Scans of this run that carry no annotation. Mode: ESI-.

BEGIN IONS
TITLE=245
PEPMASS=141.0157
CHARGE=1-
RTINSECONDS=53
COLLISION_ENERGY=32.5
59.0122 100
END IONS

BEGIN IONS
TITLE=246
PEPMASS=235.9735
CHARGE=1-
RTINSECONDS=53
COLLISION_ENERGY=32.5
59.0123 100
191.9834 8
208.9492 4
END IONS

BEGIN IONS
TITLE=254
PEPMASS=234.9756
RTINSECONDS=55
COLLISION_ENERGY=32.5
59.0123 100
207.9521 8
END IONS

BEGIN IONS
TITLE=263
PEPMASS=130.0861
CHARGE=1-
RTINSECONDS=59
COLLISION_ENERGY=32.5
63.0648 1
69.0626 1
77.0674 1
130.0860 100
END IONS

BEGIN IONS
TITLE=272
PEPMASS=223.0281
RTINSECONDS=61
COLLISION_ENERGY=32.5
51.0199 4
54.2505 4
59.0123 39
70.6594 4
74.1336 3
86.5775 4
168.7022 5
223.0278 100
END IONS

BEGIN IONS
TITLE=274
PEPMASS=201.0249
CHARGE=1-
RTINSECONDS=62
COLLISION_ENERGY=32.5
59.0122 100
157.0346 8
159.0139 4
201.0247 23
END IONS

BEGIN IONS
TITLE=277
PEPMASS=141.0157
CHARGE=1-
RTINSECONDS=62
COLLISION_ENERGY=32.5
59.0123 100
END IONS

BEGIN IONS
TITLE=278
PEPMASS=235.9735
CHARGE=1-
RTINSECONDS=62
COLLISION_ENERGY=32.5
59.0123 100
191.9830 7
208.9491 5
END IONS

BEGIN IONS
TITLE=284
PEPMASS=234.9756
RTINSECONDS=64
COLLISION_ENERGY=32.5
59.0123 100
207.9511 6
END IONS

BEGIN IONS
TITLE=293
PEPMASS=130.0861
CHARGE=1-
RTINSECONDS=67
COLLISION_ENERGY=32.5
65.0128 1
84.0801 1
130.0860 100
END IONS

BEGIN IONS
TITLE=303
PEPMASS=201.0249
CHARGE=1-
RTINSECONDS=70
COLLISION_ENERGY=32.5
59.0122 100
157.0345 11
159.0138 4
201.0247 22
END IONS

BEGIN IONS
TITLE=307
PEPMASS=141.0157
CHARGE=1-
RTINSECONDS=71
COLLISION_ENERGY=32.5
59.0122 100
END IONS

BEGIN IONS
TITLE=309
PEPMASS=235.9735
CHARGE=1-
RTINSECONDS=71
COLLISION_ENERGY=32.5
59.0123 100
191.9827 8
208.9495 4
END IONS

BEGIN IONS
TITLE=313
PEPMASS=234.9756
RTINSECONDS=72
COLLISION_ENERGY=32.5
59.0123 100
207.9514 10
END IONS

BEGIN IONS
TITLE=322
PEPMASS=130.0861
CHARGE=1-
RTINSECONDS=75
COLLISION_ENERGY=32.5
130.0399 3
130.0860 100
END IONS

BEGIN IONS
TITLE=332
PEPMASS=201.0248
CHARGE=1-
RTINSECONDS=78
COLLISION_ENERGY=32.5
59.0123 100
157.0345 10
159.0137 4
201.0247 25
END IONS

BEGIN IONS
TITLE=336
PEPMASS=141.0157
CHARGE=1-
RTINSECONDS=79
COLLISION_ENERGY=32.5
59.0123 100
END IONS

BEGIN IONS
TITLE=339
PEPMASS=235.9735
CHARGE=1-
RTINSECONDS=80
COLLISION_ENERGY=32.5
59.0122 100
191.9824 10
208.9500 5
END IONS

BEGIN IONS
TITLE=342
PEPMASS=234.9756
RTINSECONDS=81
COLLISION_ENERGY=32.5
59.0122 100
207.9515 7
END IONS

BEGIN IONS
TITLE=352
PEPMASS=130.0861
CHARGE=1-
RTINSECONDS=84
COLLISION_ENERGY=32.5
126.8548 1
130.0860 100
END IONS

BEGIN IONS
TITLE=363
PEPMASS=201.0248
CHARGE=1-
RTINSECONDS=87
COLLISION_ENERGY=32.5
59.0123 100
157.0348 9
159.0140 4
201.0248 22
END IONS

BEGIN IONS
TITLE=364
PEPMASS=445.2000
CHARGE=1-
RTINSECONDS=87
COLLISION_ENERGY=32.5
59.0123 100
149.0003 5
355.1676 18
385.1802 8
END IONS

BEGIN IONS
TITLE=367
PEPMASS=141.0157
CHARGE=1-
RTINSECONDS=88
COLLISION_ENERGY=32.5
59.0123 100
END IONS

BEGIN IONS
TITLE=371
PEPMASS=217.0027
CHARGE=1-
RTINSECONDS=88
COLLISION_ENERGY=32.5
59.0123 100
174.9914 45
217.0020 30
END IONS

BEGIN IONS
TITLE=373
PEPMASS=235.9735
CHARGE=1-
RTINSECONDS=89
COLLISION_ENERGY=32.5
59.0123 100
191.9829 8
END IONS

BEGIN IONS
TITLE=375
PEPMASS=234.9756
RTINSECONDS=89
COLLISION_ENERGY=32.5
59.0123 100
207.9519 6
234.9734 4
END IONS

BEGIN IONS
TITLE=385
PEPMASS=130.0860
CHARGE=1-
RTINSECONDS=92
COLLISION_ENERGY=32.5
74.9681 1
88.0387 1
130.0860 100
END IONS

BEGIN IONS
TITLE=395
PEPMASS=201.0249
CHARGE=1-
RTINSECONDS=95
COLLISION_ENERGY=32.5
59.0123 100
157.0345 9
159.0139 4
201.0248 26
END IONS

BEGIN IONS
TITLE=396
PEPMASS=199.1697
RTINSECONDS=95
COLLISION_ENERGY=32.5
63.9365 1
64.9333 1
89.0049 1
94.8830 1
199.1696 100
END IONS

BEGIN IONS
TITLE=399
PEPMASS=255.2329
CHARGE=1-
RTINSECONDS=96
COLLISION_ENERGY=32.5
115.0072 1
255.2328 100
END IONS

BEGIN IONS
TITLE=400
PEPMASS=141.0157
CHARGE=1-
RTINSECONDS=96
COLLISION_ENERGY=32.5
59.0123 100
END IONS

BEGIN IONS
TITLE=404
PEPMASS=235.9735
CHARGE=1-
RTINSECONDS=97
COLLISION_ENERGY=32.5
59.0123 100
191.9834 10
208.9501 4
END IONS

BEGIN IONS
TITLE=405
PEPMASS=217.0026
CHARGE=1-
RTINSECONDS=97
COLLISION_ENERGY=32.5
59.0123 100
174.9915 36
217.0025 21
END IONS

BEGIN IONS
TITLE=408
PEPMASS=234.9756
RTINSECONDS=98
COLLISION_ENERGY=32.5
59.0123 100
207.9520 6
END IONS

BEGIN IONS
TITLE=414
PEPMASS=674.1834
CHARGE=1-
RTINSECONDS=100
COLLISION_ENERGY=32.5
53.0003 6
67.0448 6
71.0201 6
109.8449 8
118.0339 7
239.1997 9
312.8644 10
359.2244 8
409.4317 11
511.1582 55
525.1767 9
526.1786 17
570.1754 27
602.1615 100
END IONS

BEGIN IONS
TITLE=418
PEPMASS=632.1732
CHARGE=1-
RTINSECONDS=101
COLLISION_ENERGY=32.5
61.9619 10
120.1602 10
147.0696 10
393.1844 12
511.1574 52
525.1713 13
542.9462 13
570.1703 26
602.1630 100
606.3145 14
END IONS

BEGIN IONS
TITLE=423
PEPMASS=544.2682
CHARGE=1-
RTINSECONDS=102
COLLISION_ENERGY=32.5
78.9575 16
152.9946 100
171.0051 8
457.2366 5
END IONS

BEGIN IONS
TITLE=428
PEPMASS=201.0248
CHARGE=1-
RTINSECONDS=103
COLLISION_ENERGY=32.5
59.0123 100
157.0346 8
159.0141 4
201.0246 21
END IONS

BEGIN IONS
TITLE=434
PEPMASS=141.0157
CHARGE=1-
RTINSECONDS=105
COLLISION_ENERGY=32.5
59.0123 100
END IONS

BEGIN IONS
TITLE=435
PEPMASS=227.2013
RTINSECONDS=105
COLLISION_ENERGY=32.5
67.7062 3
80.3062 2
115.7127 4
154.3071 3
157.7207 3
176.0814 3
227.2011 100
END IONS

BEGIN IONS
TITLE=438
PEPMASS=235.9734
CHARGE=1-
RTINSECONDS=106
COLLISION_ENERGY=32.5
59.0123 100
191.9831 7
END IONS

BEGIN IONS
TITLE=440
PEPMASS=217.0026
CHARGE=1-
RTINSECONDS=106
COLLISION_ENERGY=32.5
59.0123 100
174.9921 37
217.0026 29
END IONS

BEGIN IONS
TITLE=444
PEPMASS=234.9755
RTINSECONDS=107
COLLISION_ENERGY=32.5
59.0123 100
207.9520 7
END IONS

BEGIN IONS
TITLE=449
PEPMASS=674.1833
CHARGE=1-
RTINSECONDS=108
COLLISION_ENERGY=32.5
66.9087 7
81.0305 4
127.1385 5
141.1145 6
167.9557 5
271.0567 6
511.1605 65
525.1774 8
526.1778 24
570.1704 41
602.1622 100
END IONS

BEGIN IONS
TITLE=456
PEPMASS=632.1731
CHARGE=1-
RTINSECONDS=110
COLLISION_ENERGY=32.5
102.9635 24
148.9532 21
302.7829 21
349.3125 30
393.3342 24
494.4444 25
511.1568 65
570.1753 38
602.1619 100
END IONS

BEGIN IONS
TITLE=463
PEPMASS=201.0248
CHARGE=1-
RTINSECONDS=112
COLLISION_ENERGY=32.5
59.0123 100
157.0347 8
201.0246 22
END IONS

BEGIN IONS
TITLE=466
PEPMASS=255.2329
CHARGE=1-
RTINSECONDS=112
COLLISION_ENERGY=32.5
81.9578 1
163.8493 1
255.2328 100
END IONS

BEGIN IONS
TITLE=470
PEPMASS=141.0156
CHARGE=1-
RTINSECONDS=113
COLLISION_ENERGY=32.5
59.0122 100
END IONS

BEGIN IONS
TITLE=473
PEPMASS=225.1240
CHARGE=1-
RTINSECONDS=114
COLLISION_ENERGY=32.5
182.1175 31
225.1243 100
END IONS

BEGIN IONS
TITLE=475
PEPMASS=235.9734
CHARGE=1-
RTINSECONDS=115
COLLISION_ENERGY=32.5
59.0122 100
191.9833 9
208.9508 5
END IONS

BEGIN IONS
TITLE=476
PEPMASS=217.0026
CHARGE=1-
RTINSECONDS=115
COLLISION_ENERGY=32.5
59.0123 100
174.9916 38
217.0031 20
END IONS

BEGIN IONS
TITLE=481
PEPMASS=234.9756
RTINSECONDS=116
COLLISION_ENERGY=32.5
59.0123 100
207.9517 7
END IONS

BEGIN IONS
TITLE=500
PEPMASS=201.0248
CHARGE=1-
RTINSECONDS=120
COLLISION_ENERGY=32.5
59.0123 100
157.0347 8
201.0247 26
END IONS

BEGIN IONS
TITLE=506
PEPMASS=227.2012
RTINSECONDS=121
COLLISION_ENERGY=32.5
88.0711 2
112.8483 2
227.2011 100
END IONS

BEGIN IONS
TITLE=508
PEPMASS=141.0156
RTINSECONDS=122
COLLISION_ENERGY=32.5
59.0122 100
END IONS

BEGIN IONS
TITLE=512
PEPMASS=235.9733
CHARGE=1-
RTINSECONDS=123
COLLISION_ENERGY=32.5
59.0123 100
191.9830 9
208.9500 6
END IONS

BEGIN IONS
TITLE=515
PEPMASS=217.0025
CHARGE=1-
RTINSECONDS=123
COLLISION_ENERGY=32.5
59.0123 100
174.9914 41
217.0020 30
END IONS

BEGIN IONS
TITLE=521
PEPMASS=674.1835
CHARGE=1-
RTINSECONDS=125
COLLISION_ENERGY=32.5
186.0715 19
322.9665 17
344.1776 18
511.1596 48
525.1672 18
526.1777 30
529.4042 15
570.1761 28
602.1653 100
END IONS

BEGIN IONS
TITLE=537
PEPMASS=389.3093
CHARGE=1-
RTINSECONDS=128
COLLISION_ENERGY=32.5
59.0123 100
END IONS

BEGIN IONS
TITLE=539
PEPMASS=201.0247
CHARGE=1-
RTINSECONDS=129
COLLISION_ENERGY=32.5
59.0123 100
157.0348 9
201.0247 26
END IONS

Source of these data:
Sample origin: Homo sapiens
Acquired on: Thermo Q Exactive Orbitrap
Run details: extract: methanol; method: reversed-phase C18, negative mode; material: whole blood; clinical group: MSUD after liver transplant; sample source: Whole blood; chromatography: Reversed phase; Phenomenex Kinetex C18 (30 x 2.1mm,1.7um)
Project: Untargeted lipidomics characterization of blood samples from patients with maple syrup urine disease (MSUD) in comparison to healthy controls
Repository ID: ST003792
